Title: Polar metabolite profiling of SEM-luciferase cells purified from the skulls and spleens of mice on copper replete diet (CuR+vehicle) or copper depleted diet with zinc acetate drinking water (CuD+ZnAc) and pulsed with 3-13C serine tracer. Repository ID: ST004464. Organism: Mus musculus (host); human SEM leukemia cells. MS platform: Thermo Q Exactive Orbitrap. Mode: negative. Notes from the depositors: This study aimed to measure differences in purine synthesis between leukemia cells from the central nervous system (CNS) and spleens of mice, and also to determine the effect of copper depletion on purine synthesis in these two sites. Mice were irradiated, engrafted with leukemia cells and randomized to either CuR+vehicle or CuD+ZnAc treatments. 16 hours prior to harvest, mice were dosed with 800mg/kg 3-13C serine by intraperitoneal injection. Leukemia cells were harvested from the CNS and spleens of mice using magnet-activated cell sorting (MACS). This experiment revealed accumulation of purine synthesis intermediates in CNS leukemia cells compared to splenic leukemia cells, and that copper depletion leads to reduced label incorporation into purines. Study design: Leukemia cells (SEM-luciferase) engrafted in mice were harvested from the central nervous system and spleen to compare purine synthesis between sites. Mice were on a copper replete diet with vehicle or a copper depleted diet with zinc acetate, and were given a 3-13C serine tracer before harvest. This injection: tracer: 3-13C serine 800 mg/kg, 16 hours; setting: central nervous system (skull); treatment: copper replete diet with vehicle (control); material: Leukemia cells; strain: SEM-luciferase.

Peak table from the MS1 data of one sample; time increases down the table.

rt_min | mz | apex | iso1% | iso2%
1.84 | 164.018 | 2.3e5 | - | -
1.84 | 124.994 | 2.2e5 | - | -
1.86 | 821.580 | 2.3e6 | - | -
1.86 | 485.993 | 2.0e6 | - | -
1.86 | 308.982 | 1.6e6 | - | -
1.86 | 248.081 | 1.5e6 | - | -
1.86 | 335.010 | 1.5e6 | - | -
1.86 | 368.072 | 1.3e6 | - | -
1.86 | 224.003 | 1.1e6 | - | -
1.86 | 793.549 | 1.1e6 | - | -
1.86 | 244.009 | 9.9e5 | - | -
1.86 | 742.544 | 7.8e5 | - | -
1.86 | 365.990 | 7.4e5 | - | -
1.86 | 221.155 | 7.0e5 | - | -
1.86 | 426.989 | 5.4e5 | - | -
1.86 | 363.979 | 4.2e5 | - | -
1.86 | 255.197 | 4.1e5 | - | -
1.86 | 255.125 | 3.2e5 | - | -
1.86 | 874.623 | 3.1e5 | - | -
1.86 | 556.168 | 3.1e5 | - | -
1.86 | 349.032 | 2.7e5 | - | -
1.88 | 408.982 | 2.5e6 | - | -
1.88 | 798.255 | 1.1e6 | 55 | -
1.88 | 241.218 | 9.0e5 | - | -
1.88 | 456.941 | 7.8e5 | - | -
1.88 | 269.140 | 6.5e5 | - | -
1.88 | 277.145 | 6.4e5 | - | -
1.88 | 227.166 | 5.6e5 | - | -
1.88 | 123.015 | 5.6e5 | - | -
1.88 | 366.983 | 5.2e5 | - | -
1.88 | 283.192 | 4.9e5 | - | -
1.88 | 761.552 | 4.2e5 | - | -
1.88 | 854.599 | 3.6e5 | - | -
1.88 | 223.029 | 3.3e5 | - | -
1.88 | 152.985 | 2.8e5 | - | -
1.88 | 287.224 | 2.7e5 | - | -
1.88 | 249.187 | 2.7e5 | - | -
1.88 | 199.983 | 2.6e5 | - | -
1.88 | 267.161 | 2.6e5 | - | -
1.89 | 80.965 | 2.8e6 | - | -
1.89 | 842.563 | 2.5e6 | - | -
1.89 | 422.968 | 2.4e6 | - | -
1.89 | 351.980 | 2.3e6 | - | -
1.89 | 168.967 | 7.4e5 | - | -
1.89 | 253.145 | 6.0e5 | - | -
1.89 | 239.060 | 5.7e5 | - | -
1.89 | 816.545 | 5.1e5 | - | -
1.89 | 828.581 | 5.0e5 | - | -
1.89 | 383.000 | 4.8e5 | - | -
1.89 | 266.033 | 4.3e5 | - | -
1.89 | 235.122 | 4.2e5 | - | -
1.89 | 319.229 | 4.1e5 | - | -
1.89 | 295.156 | 4.0e5 | - | -
1.89 | 539.308 | 3.9e5 | - | -
1.89 | 247.171 | 3.7e5 | - | -
1.89 | 421.038 | 3.6e5 | - | -
1.89 | 671.389 | 3.5e5 | - | -
1.89 | 207.140 | 3.4e5 | - | -
1.89 | 351.005 | 3.4e5 | - | -
1.89 | 270.208 | 3.4e5 | - | -
1.89 | 840.546 | 3.3e5 | - | -
1.89 | 138.002 | 3.2e5 | - | -
1.89 | 313.176 | 3.0e5 | - | -
1.89 | 323.170 | 2.7e5 | - | -
1.89 | 327.219 | 2.5e5 | - | -
1.91 | 364.988 | 3.3e6 | - | -
1.91 | 848.011 | 3.2e6 | - | -
1.91 | 792.546 | 2.1e6 | - | -
1.91 | 847.598 | 2.1e6 | - | -
1.91 | 276.988 | 1.7e6 | - | -
1.91 | 212.003 | 1.1e6 | - | -
1.91 | 350.985 | 8.5e5 | - | -
1.91 | 378.975 | 8.2e5 | - | -
1.91 | 422.960 | 7.9e5 | - | -
1.91 | 154.997 | 6.9e5 | - | -
1.91 | 209.155 | 6.3e5 | - | -
1.91 | 794.556 | 6.3e5 | - | -
1.91 | 154.004 | 5.2e5 | - | -
1.91 | 223.135 | 5.2e5 | - | -
1.91 | 423.236 | 4.7e5 | - | -
1.91 | 673.486 | 4.0e5 | - | -
1.91 | 856.613 | 3.9e5 | - | -
1.91 | 495.283 | 3.7e5 | - | -
1.91 | 255.161 | 3.3e5 | - | -
1.91 | 91.717 | 3.1e5 | - | -
1.91 | 250.146 | 3.1e5 | - | -
1.91 | 305.250 | 3.1e5 | - | -
1.91 | 168.984 | 2.9e5 | - | -
1.91 | 123.057 | 2.9e5 | - | -
1.91 | 124.052 | 2.8e5 | - | -
1.91 | 108.004 | 2.8e5 | - | -
1.91 | 281.177 | 2.6e5 | - | -
1.91 | 263.166 | 2.5e5 | - | -
1.91 | 288.017 | 1.9e5 | - | -
1.93 | 307.990 | 2.4e6 | - | -
1.93 | 199.171 | 1.7e6 | - | -
1.93 | 750.552 | 1.5e6 | - | -
1.93 | 819.565 | 1.3e6 | - | -
1.93 | 393.024 | 1.1e6 | - | -
1.93 | 767.550 | 1.0e6 | - | -
